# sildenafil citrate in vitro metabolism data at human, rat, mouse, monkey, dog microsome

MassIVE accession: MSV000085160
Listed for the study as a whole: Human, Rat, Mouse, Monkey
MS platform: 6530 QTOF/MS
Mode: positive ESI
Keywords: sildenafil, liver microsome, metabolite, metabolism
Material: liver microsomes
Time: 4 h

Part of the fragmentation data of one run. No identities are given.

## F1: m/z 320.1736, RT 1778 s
1) "100.0499","82.62"
2) "108.0957","100.00"
3) "108.9964","60.35"
4) "121.0981","81.88"
5) "132.9183","80.62"
6) "136.0614","40.97"
7) "141.9619","68.85"
8) "161.0543","69.48"
9) "181.0169","51.86"
10) "184.9147","39.09"
11) "197.0776","46.73"
12) "200.9335","41.53"
13) "203.1394","64.99"
14) "217.0502","39.04"

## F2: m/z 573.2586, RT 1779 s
1) "182.0497","2.50"
2) "227.0920","2.34"
3) "271.1143","6.54"
4) "272.1068","2.76"
5) "325.1256","2.57"
6) "331.1725","2.04"
7) "343.1395","33.47"
8) "344.1410","14.26"
9) "355.9386","2.73"
10) "420.9849","2.04"
11) "485.1949","1.81"
12) "501.2394","14.79"
13) "502.2444","3.15"
14) "573.2590","100.00"

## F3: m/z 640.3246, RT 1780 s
1) "100.0462","100.00"
2) "100.0889","8.55"
3) "101.0478","17.83"
4) "119.0577","13.26"
5) "120.0439","9.91"
6) "136.0641","10.03"
7) "137.0575","8.01"
8) "143.0707","8.98"
9) "145.0884","9.68"
10) "269.0742","6.36"
11) "446.1596","8.58"
12) "459.0460","15.60"
13) "573.2672","7.34"
14) "583.2217","7.36"

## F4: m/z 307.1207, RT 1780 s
1) "102.0445","11.60"
2) "103.0512","11.74"
3) "104.0177","11.13"
4) "118.0422","19.32"
5) "133.0648","50.10"
6) "145.0652","12.26"
7) "146.0366","45.43"
8) "161.0603","43.48"
9) "174.0342","37.55"
10) "186.0968","18.99"
11) "189.0569","28.10"
12) "201.0097","19.58"
13) "202.0296","49.54"
14) "217.0525","100.00"

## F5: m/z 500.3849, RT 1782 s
1) "117.0911","30.93"
2) "123.0470","37.74"
3) "126.0562","88.13"
4) "211.9002","51.90"
5) "233.0438","69.29"
6) "273.8403","43.90"
7) "295.1334","35.38"
8) "296.8164","28.93"
9) "301.0788","55.27"
10) "301.1526","30.10"
11) "304.8617","100.00"
12) "347.2721","44.31"
13) "363.9050","30.86"
14) "389.8394","38.62"

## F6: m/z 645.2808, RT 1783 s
1) "142.0715","11.23"
2) "325.1364","51.37"
3) "326.1302","5.18"
4) "343.1437","14.83"
5) "391.0901","8.54"
6) "415.1493","22.41"
7) "469.6961","7.50"
8) "489.8124","10.50"
9) "498.6901","5.72"
10) "501.2439","6.60"
11) "523.0657","6.22"
12) "573.2551","75.88"
13) "574.2511","27.98"
14) "645.2837","100.00"

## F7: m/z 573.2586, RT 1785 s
1) "139.0741","2.06"
2) "154.0591","2.11"
3) "271.1204","11.46"
4) "275.0570","2.56"
5) "309.8540","2.18"
6) "343.1361","42.16"
7) "344.1438","3.68"
8) "377.7535","3.52"
9) "429.2084","2.65"
10) "485.1988","3.60"
11) "501.2315","14.10"
12) "502.2349","1.87"
13) "530.2267","1.96"
14) "573.2583","100.00"

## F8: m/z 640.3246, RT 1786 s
1) "100.0567","26.05"
2) "101.0447","11.00"
3) "113.0623","16.92"
4) "117.0572","51.81"
5) "136.0610","100.00"
6) "143.0754","8.25"
7) "186.0800","9.77"
8) "304.1620","11.75"
9) "404.8127","8.95"
10) "411.0163","36.55"
11) "411.1182","46.22"
12) "430.7596","12.35"
13) "507.6739","16.81"
14) "563.4016","18.65"

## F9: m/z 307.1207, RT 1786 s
1) "105.0690","25.83"
2) "118.0408","45.61"
3) "133.0676","18.88"
4) "146.0393","22.57"
5) "161.0649","38.50"
6) "162.0611","18.43"
7) "174.0281","21.41"
8) "189.0556","20.96"
9) "202.0293","89.40"
10) "202.9118","13.10"
11) "204.0319","19.24"
12) "217.0524","100.00"
13) "218.0607","16.82"
14) "244.8872","21.14"

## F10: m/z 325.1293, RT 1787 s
1) "123.1008","35.52"
2) "128.9638","47.71"
3) "136.8770","19.59"
4) "140.9198","26.25"
5) "144.9146","30.88"
6) "147.0437","64.89"
7) "154.9762","30.52"
8) "159.9541","30.54"
9) "161.1258","22.08"
10) "178.8837","22.96"
11) "198.9229","100.00"
12) "202.9148","33.01"
13) "220.9212","91.80"
14) "225.0725","23.52"

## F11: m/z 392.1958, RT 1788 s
1) "100.0481","100.00"
2) "108.9307","50.49"
3) "121.1033","46.07"
4) "136.0663","66.21"
5) "137.9840","42.85"
6) "150.9139","23.10"
7) "160.9086","13.24"
8) "178.9465","31.35"
9) "192.0979","16.54"
10) "215.1231","33.06"
11) "235.9428","13.62"
12) "242.8735","13.92"
13) "295.0341","13.24"
14) "387.8362","17.59"

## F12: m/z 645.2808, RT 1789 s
1) "100.0469","15.61"
2) "159.0905","21.69"
3) "199.1349","13.75"
4) "325.1237","67.29"
5) "326.1217","9.87"
6) "343.1451","44.26"
7) "389.0864","12.79"
8) "397.2054","17.94"
9) "415.1710","19.80"
10) "468.7964","12.37"
11) "501.2398","12.44"
12) "573.2601","47.05"
13) "574.2505","27.56"
14) "645.2836","100.00"

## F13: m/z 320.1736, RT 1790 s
1) "100.0426","21.59"
2) "112.9633","40.80"
3) "119.0894","100.00"
4) "128.9101","31.71"
5) "128.9579","22.72"
6) "132.8882","50.34"
7) "133.1059","48.05"
8) "140.9623","42.31"
9) "152.9378","48.27"
10) "182.9169","27.81"
11) "190.1916","31.79"
12) "202.9199","57.86"
13) "210.9408","27.56"
14) "215.0363","45.87"

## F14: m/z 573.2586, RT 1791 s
1) "101.0560","3.45"
2) "205.0107","5.64"
3) "241.1105","3.48"
4) "319.0293","3.34"
5) "343.1392","50.63"
6) "344.1478","13.09"
7) "383.0370","4.00"
8) "386.7441","3.12"
9) "441.8032","4.81"
10) "458.8930","3.36"
11) "485.2121","6.82"
12) "501.2322","19.42"
13) "502.2400","2.57"
14) "573.2591","100.00"

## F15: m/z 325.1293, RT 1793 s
1) "111.9602","43.97"
2) "115.0535","51.27"
3) "126.8779","29.47"
4) "133.0530","23.89"
5) "143.0335","36.04"
6) "143.0786","71.97"
7) "160.9273","28.10"
8) "162.0573","100.00"
9) "172.8567","21.13"
10) "178.8982","30.54"
11) "188.9097","28.81"
12) "199.0727","22.62"
13) "214.8620","80.62"
14) "280.1284","28.78"

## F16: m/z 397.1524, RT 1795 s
1) "109.1014","41.75"
2) "119.0870","74.76"
3) "136.0753","42.21"
4) "150.1015","66.36"
5) "153.0381","79.88"
6) "157.8662","35.06"
7) "170.1024","68.85"
8) "182.9244","100.00"
9) "190.9208","36.72"
10) "192.9319","52.69"
11) "227.0708","73.68"
12) "228.8886","73.44"
13) "245.8890","35.77"
14) "282.8474","60.89"

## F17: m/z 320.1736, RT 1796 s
1) "100.0451","17.82"
2) "100.9323","26.90"
3) "123.0828","41.82"
4) "124.9414","100.00"
5) "133.0712","27.44"
6) "135.0394","27.44"
7) "140.9594","17.03"
8) "150.0415","28.12"
9) "153.9905","29.57"
10) "189.0556","38.04"
11) "202.9094","40.31"
12) "215.8570","26.25"
13) "223.9200","24.89"
14) "302.1525","43.68"

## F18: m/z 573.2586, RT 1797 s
1) "177.0839","2.31"
2) "180.1129","3.18"
3) "220.0723","3.40"
4) "271.1121","7.40"
5) "323.1407","2.59"
6) "325.1263","3.56"
7) "337.2139","3.24"
8) "343.1385","33.18"
9) "344.1403","8.28"
10) "413.2024","2.92"
11) "455.7936","2.18"
12) "486.1987","2.05"
13) "501.2359","7.28"
14) "573.2585","100.00"

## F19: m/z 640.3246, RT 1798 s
1) "100.0483","100.00"
2) "111.0461","16.09"
3) "112.0831","11.96"
4) "136.0653","23.97"
5) "159.0993","21.13"
6) "171.0641","12.01"
7) "218.1168","15.26"
8) "296.9665","11.70"
9) "309.1556","12.62"
10) "312.0533","12.08"
11) "329.2033","15.44"
12) "344.1537","10.82"
13) "517.2064","11.60"
14) "563.3706","19.47"

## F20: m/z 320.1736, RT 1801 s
1) "100.0468","59.38"
2) "107.0725","26.83"
3) "125.0596","89.40"
4) "130.9569","48.22"
5) "133.0566","46.46"
6) "140.9593","74.32"
7) "142.0171","33.62"
8) "156.9546","30.25"
9) "161.0587","51.56"
10) "171.0661","25.90"
11) "173.9085","57.86"
12) "196.9691","24.07"
13) "206.9474","53.27"
14) "213.0650","100.00"

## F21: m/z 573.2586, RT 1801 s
1) "209.0854","1.96"
2) "215.0695","3.45"
3) "217.1482","3.00"
4) "230.0414","3.56"
5) "271.1176","14.95"
6) "306.8292","3.66"
7) "343.1412","28.34"
8) "344.1444","10.71"
9) "389.8082","3.82"
10) "457.1994","1.89"
11) "485.1942","2.59"
12) "501.2349","19.69"
13) "502.2431","4.53"
14) "573.2549","100.00"

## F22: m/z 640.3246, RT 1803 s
1) "100.0498","100.00"
2) "100.1339","20.50"
3) "100.8871","14.39"
4) "123.0378","15.43"
5) "136.0677","47.88"
6) "137.0544","13.51"
7) "140.9307","14.50"
8) "143.0692","33.50"
9) "147.1234","13.28"
10) "205.0843","15.43"
11) "233.0511","16.05"
12) "267.2138","13.21"
13) "527.2109","16.64"
14) "595.4274","9.90"

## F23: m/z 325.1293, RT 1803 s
1) "121.1006","26.03"
2) "132.9574","43.07"
3) "136.9266","27.17"
4) "140.9174","52.64"
5) "160.9636","28.66"
6) "170.9349","39.14"
7) "171.8523","43.04"
8) "176.8803","50.39"
9) "176.9262","43.85"
10) "184.8938","23.58"
11) "189.9132","21.09"
12) "195.1155","65.38"
13) "202.9125","100.00"
14) "221.1350","43.80"

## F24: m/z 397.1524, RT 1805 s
1) "123.0379","38.99"
2) "140.0525","100.00"
3) "191.1163","46.80"
4) "197.0840","40.55"
5) "200.9228","25.66"
6) "211.9604","29.35"
7) "224.8883","63.43"
8) "225.9446","23.40"
9) "232.8659","71.24"
10) "242.8981","71.68"
11) "250.9171","22.64"
12) "258.9043","23.56"
13) "262.9136","38.01"
14) "290.8850","44.26"

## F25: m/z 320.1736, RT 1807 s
1) "100.0459","100.00"
2) "105.0680","22.34"
3) "109.9597","22.09"
4) "117.0707","31.81"
5) "121.9107","5.06"
6) "122.9761","14.81"
7) "158.9689","5.69"
8) "160.9629","5.41"
9) "163.1287","20.81"
10) "181.0372","10.76"
11) "184.9031","5.99"
12) "202.9064","24.63"
13) "238.8732","7.73"
14) "274.8064","15.16"

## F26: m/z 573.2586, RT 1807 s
1) "100.0488","3.27"
2) "143.0709","3.45"
3) "167.0716","2.78"
4) "267.1838","2.74"
5) "271.1268","3.19"
6) "297.1727","2.92"
7) "325.1302","3.79"
8) "343.1401","37.18"
9) "344.1476","8.33"
10) "378.8504","4.44"
11) "430.1563","4.24"
12) "501.2370","9.87"
13) "504.2473","2.43"
14) "573.2615","100.00"

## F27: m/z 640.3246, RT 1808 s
1) "100.0480","100.00"
2) "101.0585","25.46"
3) "136.0643","62.94"
4) "144.0723","13.48"
5) "181.1073","36.60"
6) "209.0734","38.11"
7) "358.8694","8.94"
8) "362.8556","11.83"
9) "408.1431","19.80"
10) "408.2393","21.17"
11) "420.3113","31.47"
12) "437.1421","12.76"
13) "541.2192","17.94"
14) "583.2432","7.76"

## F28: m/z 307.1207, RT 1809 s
1) "103.0543","13.59"
2) "105.0657","17.16"
3) "118.0423","14.55"
4) "133.0663","36.74"
5) "143.0422","11.68"
6) "146.0391","39.16"
7) "154.0822","11.67"
8) "160.0460","24.65"
9) "161.0604","47.00"
10) "174.0480","12.37"
11) "189.0558","50.63"
12) "202.0271","57.23"
13) "217.0501","100.00"
14) "218.0512","17.57"

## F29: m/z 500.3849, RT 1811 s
1) "101.0980","100.00"
2) "109.1037","31.35"
3) "111.0474","69.68"
4) "169.9242","26.93"
5) "181.0900","70.80"
6) "185.0689","36.84"
7) "187.1102","29.59"
8) "195.0809","25.93"
9) "255.1137","27.34"
10) "257.0581","32.45"
11) "263.0565","71.00"
12) "322.8411","30.40"
13) "340.8217","65.23"
14) "414.8412","61.62"

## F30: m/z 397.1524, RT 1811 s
1) "108.9721","31.25"
2) "153.0877","47.31"
3) "159.0779","93.02"
4) "166.9057","39.36"
5) "170.9130","81.84"
6) "176.9798","59.38"
7) "187.9258","28.52"
8) "200.9552","61.47"
9) "258.8961","100.00"
10) "272.9861","21.95"
11) "275.0707","40.62"
12) "278.8047","69.38"
13) "302.8534","70.51"
14) "391.9857","25.12"
